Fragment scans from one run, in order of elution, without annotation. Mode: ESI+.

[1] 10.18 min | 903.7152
#Mass|norm. int.
254.3058|2
744.4935|2
803.8904|3
818.8672|2
819.0876|3
832.8982|2
847.5872|2
848.2308|3
852.2323|2
900.2871|2
901.6295|2
901.9086|3
902.1221|4
903.7103|100

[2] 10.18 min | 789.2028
#Mass|norm. int.
108.0823|3
233.1760|7
273.1859|3
730.4915|5
740.1712|4
740.5120|5
740.8384|4
741.1741|5
769.5343|5
786.5412|7
786.8860|5
787.2263|6
787.5547|8
789.2095|100

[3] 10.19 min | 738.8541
#Mass|norm. int.
157.1241|52
166.1306|38
215.1407|33
362.2628|34
389.2550|42
496.3312|37
505.3340|33
554.3706|35
735.5019|54
736.1638|49
736.5046|92
736.9948|34
737.2213|34
738.8544|100

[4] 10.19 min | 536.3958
#Mass|norm. int.
82.9405|3
114.9515|3
123.0421|4
205.0867|3
244.1676|3
281.1521|3
294.8102|4
367.1404|4
453.0389|3
471.7967|3
489.8066|5
490.0138|3
533.3461|3
536.3963|100

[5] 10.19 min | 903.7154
#Mass|norm. int.
207.1124|2
725.1542|1
725.5182|2
755.1692|2
847.9099|2
852.9024|1
857.2503|1
899.6232|3
899.7682|2
900.6459|1
901.2966|2
901.6406|3
902.1256|2
903.7121|100

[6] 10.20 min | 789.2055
#Mass|norm. int.
117.0930|5
175.1284|4
293.1946|3
345.2433|3
533.3344|5
563.3825|4
734.8268|4
737.4916|3
740.1691|3
785.2133|5
785.5347|6
787.0325|4
787.2243|4
789.2042|100

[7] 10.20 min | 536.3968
#Mass|norm. int.
131.1109|6
157.1073|6
177.0914|4
224.8988|5
264.1343|4
299.3181|5
321.2459|5
367.0832|4
379.1711|6
419.1281|5
493.4061|7
524.0762|7
525.5406|5
536.3940|100

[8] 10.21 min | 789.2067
#Mass|norm. int.
99.0776|3
124.0835|3
175.1248|3
253.1626|3
704.5077|3
705.0117|3
726.1592|3
740.1717|3
740.4971|5
740.8420|4
786.5366|4
787.2136|6
787.5527|10
789.2037|100

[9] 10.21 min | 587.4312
#Mass|norm. int.
108.0807|4
175.1400|3
215.1424|4
231.0619|4
249.1897|4
258.9768|4
275.1776|4
277.2341|4
402.2596|4
481.3396|4
548.9104|5
569.6088|4
585.4448|10
587.4344|100

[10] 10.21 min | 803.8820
#Mass|norm. int.
800.5740|5
801.6431|100
801.9060|4
802.2220|4
803.8784|47

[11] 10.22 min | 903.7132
#Mass|norm. int.
451.2634|1
612.4171|1
686.7842|2
740.1670|1
740.4703|1
813.0622|2
813.2105|2
852.9128|3
900.9337|3
901.0171|2
901.6341|3
901.9013|2
902.1378|1
903.7144|100

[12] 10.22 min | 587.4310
#Mass|norm. int.
108.0895|2
115.9620|2
117.0891|2
277.2264|3
306.7586|2
308.0027|2
346.9971|2
365.9374|4
512.7774|2
560.0100|3
580.2953|2
585.2792|2
585.4452|2
587.4302|100

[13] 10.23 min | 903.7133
#Mass|norm. int.
159.1208|2
253.1003|2
302.2048|2
740.5064|2
803.9095|2
838.5889|2
839.2036|2
900.6130|2
900.6582|3
901.2752|3
901.6100|4
901.6727|4
902.1299|4
903.7119|100

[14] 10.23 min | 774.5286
#Mass|norm. int.
108.0832|5
447.2923|5
651.4319|4
679.4553|4
740.5152|4
754.8708|7
770.5273|7
770.6369|5
770.8503|4
771.0709|4
771.5129|7
772.5439|5
772.8622|8
774.5311|100

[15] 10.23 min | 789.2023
#Mass|norm. int.
81.0279|3
117.0890|3
175.1317|3
271.1230|2
302.7147|3
315.8705|3
463.2888|3
568.3944|3
726.1626|3
730.4897|3
740.1815|4
787.2020|5
787.5544|6
789.2086|100

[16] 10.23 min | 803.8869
#Mass|norm. int.
726.5054|4
800.5427|3
801.5557|4
801.6453|100
801.8948|7
802.2223|7
803.8793|73

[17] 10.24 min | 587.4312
#Mass|norm. int.
81.0225|1
89.0572|1
118.9986|2
173.0264|1
327.1064|1
388.2816|1
405.2508|1
431.2212|1
455.3327|1
558.0057|1
584.9413|1
585.2741|2
585.4475|2
587.4292|100

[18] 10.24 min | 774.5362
#Mass|norm. int.
89.0588|4
267.1661|5
705.4963|4
711.8255|3
725.8339|7
726.1637|3
737.4866|7
755.1801|7
770.5475|3
771.2692|4
771.8675|4
772.5458|4
772.8514|7
774.5298|100

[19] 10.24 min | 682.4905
#Mass|norm. int.
90.9747|3
185.1156|4
248.2098|4
314.2451|5
372.2902|5
374.3031|4
514.9760|4
661.4805|4
678.9507|5
679.3223|4
680.0057|4
680.4391|7
680.5151|5
682.4903|100

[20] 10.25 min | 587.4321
#Mass|norm. int.
217.1089|1
235.1845|1
248.8854|1
276.1223|1
306.2453|2
309.2162|1
364.2838|2
469.0177|1
549.4179|1
558.0228|2
577.4377|2
585.3672|1
585.5145|1
587.4299|100

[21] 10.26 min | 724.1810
#Mass|norm. int.
117.0887|100
215.1458|47
248.1649|45
267.1811|56
331.2145|49
389.2482|64
438.7769|41
496.3240|56
505.3369|64
563.3655|63
685.4346|96
721.1611|81
721.4904|57
724.1705|98

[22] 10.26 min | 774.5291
#Mass|norm. int.
108.0857|4
115.0747|4
117.0891|3
159.1338|4
301.1926|4
389.2706|6
621.4193|4
730.8172|4
736.4684|4
754.8490|3
770.8415|4
772.5434|7
772.8904|4
774.5281|100

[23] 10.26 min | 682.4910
#Mass|norm. int.
236.1659|5
314.2503|10
333.1906|6
343.2646|6
343.2918|5
380.2449|4
399.2713|4
634.5612|5
663.1238|5
679.1947|8
679.4182|8
680.0047|8
680.7853|8
682.4901|100

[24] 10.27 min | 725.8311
#Mass|norm. int.
117.0892|1
175.1331|1
267.1781|1
305.8712|2
306.2020|1
438.2903|2
447.2927|1
621.4097|2
679.4650|2
685.4349|2
686.4370|1
723.8466|3
724.1777|6
725.8322|100

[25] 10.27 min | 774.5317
#Mass|norm. int.
101.0946|4
233.1712|4
321.7065|2
377.2755|3
389.2532|3
467.3071|4
551.3658|3
563.3730|3
725.4952|4
725.8336|3
726.1471|3
772.5441|6
772.8743|5
774.5302|100

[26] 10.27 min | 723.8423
#Mass|norm. int.
117.0898|56
233.1791|74
247.8371|47
325.2159|55
389.2524|80
409.2693|79
496.3265|55
496.8286|50
563.3770|82
679.4659|70
685.4344|91
720.8226|70
721.5070|62
723.8389|100

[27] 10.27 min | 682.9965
#Mass|norm. int.
87.0391|3
132.9884|4
271.1199|3
284.9757|3
293.1844|4
339.1858|3
604.4250|3
628.5306|4
667.2032|6
667.4421|4
679.2278|4
681.1199|6
681.4789|7
682.9941|100

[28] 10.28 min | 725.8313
#Mass|norm. int.
117.0899|2
215.1466|2
267.1782|2
305.8704|2
438.2916|1
447.2940|1
525.3506|1
563.3730|2
679.4686|1
685.4379|1
686.4402|2
723.8425|2
724.1801|3
725.8326|100

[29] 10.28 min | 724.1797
#Mass|norm. int.
305.8741|31
363.9150|26
438.2872|66
447.2934|53
496.3274|39
505.3385|57
621.4186|30
679.4664|41
685.4490|39
686.4396|38
721.1615|58
721.4897|37
722.1534|31
724.1826|100

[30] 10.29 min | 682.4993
#Mass|norm. int.
372.2872|6
384.9155|4
398.2156|4
409.2672|5
513.3602|5
671.5067|5
678.9462|7
679.5089|6
679.8207|4
680.0107|6
680.1472|4
680.4863|7
680.9752|4
682.4897|100

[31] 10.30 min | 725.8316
#Mass|norm. int.
87.0422|1
186.1210|2
215.1437|1
247.8308|1
305.8691|2
325.2206|1
389.2522|1
438.2868|1
467.3103|2
685.4286|2
723.5007|1
723.8469|2
724.1863|3
725.8324|100

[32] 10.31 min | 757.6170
#Mass|norm. int.
460.3019|2
505.3334|2
726.1614|2
740.1709|4
740.5092|2
752.5264|2
754.1450|2
754.5359|4
754.8541|4
755.1827|10
755.5261|21
755.8484|3
756.0396|12
757.6164|100

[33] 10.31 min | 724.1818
#Mass|norm. int.
117.0872|70
186.1232|37
325.2284|37
409.7655|57
447.2895|41
496.8366|36
525.3447|41
685.4343|77
686.4376|46
720.8243|47
721.1683|39
721.4813|52
722.1620|49
724.1902|100

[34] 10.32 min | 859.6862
#Mass|norm. int.
130.0996|2
725.8329|3
733.4938|3
803.5457|4
803.8842|7
804.2173|4
804.5447|5
856.1136|2
856.2530|3
856.5955|4
856.8959|3
857.1163|3
857.5904|6
859.6885|100

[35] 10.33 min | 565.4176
#Mass|norm. int.
101.0618|4
117.0808|6
194.9627|4
263.1954|5
284.2324|3
311.3026|3
321.1274|3
338.1136|4
349.2389|4
542.8976|4
562.5700|6
563.3198|4
563.5663|4
565.4183|100

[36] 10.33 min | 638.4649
#Mass|norm. int.
237.1543|8
255.1590|7
260.1479|6
286.8684|6
323.1494|6
325.2674|8
387.1783|6
388.2178|6
409.2606|5
555.4039|6
634.9248|12
635.4144|11
635.6704|6
638.4637|100

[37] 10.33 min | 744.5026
#Mass|norm. int.
117.0861|4
725.5027|8
725.8360|15
726.1678|9
726.5023|11
740.1783|6
740.2852|6
740.5060|63
740.8423|100
741.1758|80
741.5049|20
741.8352|4
741.8858|5
744.5067|38

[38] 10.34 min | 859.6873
#Mass|norm. int.
563.3536|1
640.9543|1
741.1545|1
754.7659|1
780.1133|1
804.5042|1
856.9409|2
857.2290|2
857.5059|1
857.5847|2
857.6341|2
857.9118|2
858.0930|2
859.6854|100

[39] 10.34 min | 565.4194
#Mass|norm. int.
175.0918|2
201.8604|2
217.0769|2
251.1322|2
267.1891|2
270.9834|2
321.1777|2
341.3456|2
443.9852|2
475.0447|2
501.0201|2
562.5628|3
563.3370|2
565.4187|100

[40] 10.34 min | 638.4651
#Mass|norm. int.
172.1227|4
233.0414|5
251.7923|4
299.2414|8
486.3352|5
600.9966|4
634.6655|5
634.7486|4
634.9286|4
635.4039|6
635.9975|5
636.3675|4
636.9344|5
638.4656|100

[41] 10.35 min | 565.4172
#Mass|norm. int.
117.0891|2
176.1335|1
177.1145|2
237.0599|1
249.1084|1
282.2794|1
284.2335|1
320.2586|1
554.4303|2
562.4927|1
562.5736|2
563.2748|2
563.3651|2
565.4167|100

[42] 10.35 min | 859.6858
#Mass|norm. int.
726.4785|1
803.5555|1
808.2289|1
808.5442|2
829.7396|1
838.2557|1
855.6068|1
855.9775|1
857.2469|1
857.6057|3
857.7178|1
857.9125|1
858.0847|3
859.6868|100

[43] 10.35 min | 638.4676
#Mass|norm. int.
104.9876|2
217.1092|3
299.7415|3
315.1808|2
330.1923|3
340.1574|2
386.3021|4
414.2774|2
417.7646|3
619.4001|3
621.4213|2
634.5588|3
636.4352|4
638.4655|100

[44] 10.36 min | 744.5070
#Mass|norm. int.
175.1329|9
725.4960|21
725.8290|17
726.1555|10
726.5021|8
740.5082|61
740.8359|83
741.1769|67
741.5096|27
741.8394|10
742.0140|9
742.5238|10
742.8638|10
744.5093|100

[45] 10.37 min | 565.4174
#Mass|norm. int.
87.0364|2
194.1027|2
197.0141|2
222.0156|2
282.2751|3
312.1697|3
342.3078|2
373.2671|3
385.3760|2
451.5486|2
558.2181|2
562.2960|3
563.3674|2
565.4195|100

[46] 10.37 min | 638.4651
#Mass|norm. int.
89.0541|2
155.0845|2
180.1117|2
243.8181|1
277.2296|3
341.1543|2
365.1878|2
437.2668|2
622.4600|1
625.3439|2
634.9240|2
635.1771|2
635.9900|3
638.4655|100

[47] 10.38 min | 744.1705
#Mass|norm. int.
81.0236|7
264.1809|10
554.3675|6
660.4937|7
725.4977|22
725.8336|12
726.1714|10
740.1765|24
740.5049|100
740.8383|61
741.1735|34
741.8310|10
742.1716|6
744.1747|64

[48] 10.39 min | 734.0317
#Mass|norm. int.
115.0705|27
117.0910|20
311.3378|23
369.3698|27
379.2255|20
409.2623|34
495.3285|22
524.3340|22
567.2549|31
731.4778|21
732.0199|30
732.1689|21
732.5047|25
734.0245|100

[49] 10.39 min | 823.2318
#Mass|norm. int.
396.9202|5
621.4078|5
757.6035|6
773.7359|5
774.2086|9
774.5239|11
774.8749|6
786.8998|7
819.6093|5
820.0510|7
821.0649|6
821.2844|7
821.5797|12
823.2296|100

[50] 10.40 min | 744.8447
#Mass|norm. int.
117.0899|8
234.8324|7
266.8426|7
308.0927|7
389.2526|9
476.3321|9
565.4188|7
725.5030|20
725.8337|8
726.1623|14
740.8415|24
741.1743|28
741.5143|9
744.8423|100

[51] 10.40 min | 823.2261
#Mass|norm. int.
118.0932|7
181.0905|8
660.1747|9
660.9678|9
742.6335|7
768.5155|8
774.1898|12
774.5375|10
819.2151|9
819.5602|8
820.0868|8
820.5764|11
821.2495|24
823.2292|100

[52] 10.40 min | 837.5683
#Mass|norm. int.
99.0792|11
117.0879|12
173.0794|12
175.1337|12
584.6472|10
607.4113|10
749.7189|12
833.2219|10
834.5759|20
835.2383|10
835.5462|10
835.6103|11
835.9161|13
837.5739|100

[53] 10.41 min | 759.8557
#Mass|norm. int.
757.6183|100
759.8553|50

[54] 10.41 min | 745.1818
#Mass|norm. int.
175.1336|10
409.2693|6
447.2864|6
505.3375|10
691.9360|6
724.2501|6
725.5024|18
725.8367|10
726.1537|11
733.5010|6
737.5101|6
741.1758|8
743.4965|14
745.1792|100

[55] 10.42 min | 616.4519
#Mass|norm. int.
75.0419|6
109.0931|8
226.9136|7
245.9381|9
274.9276|9
289.9456|9
329.9598|8
393.9681|8
455.9903|8
460.2896|7
540.0076|32
558.0224|11
559.5178|15
616.4536|100

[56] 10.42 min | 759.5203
#Mass|norm. int.
757.6169|100
757.8686|3
759.5184|68

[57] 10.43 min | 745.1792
#Mass|norm. int.
101.0925|7
262.2040|8
495.3146|6
505.3497|9
525.3544|9
700.0150|6
725.4999|12
725.8384|11
726.1453|6
741.1742|12
743.2018|15
743.3620|6
743.5064|10
745.1783|100

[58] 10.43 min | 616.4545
#Mass|norm. int.
228.9105|6
245.9339|8
277.2241|7
329.9564|9
331.9504|6
352.9403|6
455.9853|9
475.9872|7
540.0076|19
558.0258|6
559.5228|7
613.4247|6
614.4350|7
616.4534|100

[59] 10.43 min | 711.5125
#Mass|norm. int.
108.0882|6
215.1469|10
281.1707|5
332.2469|5
389.2509|6
451.1065|5
671.1653|5
707.5746|5
707.9993|7
708.9617|6
709.4822|11
709.5275|10
710.0055|8
711.5123|100

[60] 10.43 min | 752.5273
#Mass|norm. int.
157.1207|84
305.8705|58
409.2645|59
460.2922|92
467.3048|63
489.3332|68
496.3293|59
496.8434|59
575.3781|96
749.5078|100
749.8363|82
750.5062|94
750.8373|65
752.5306|63
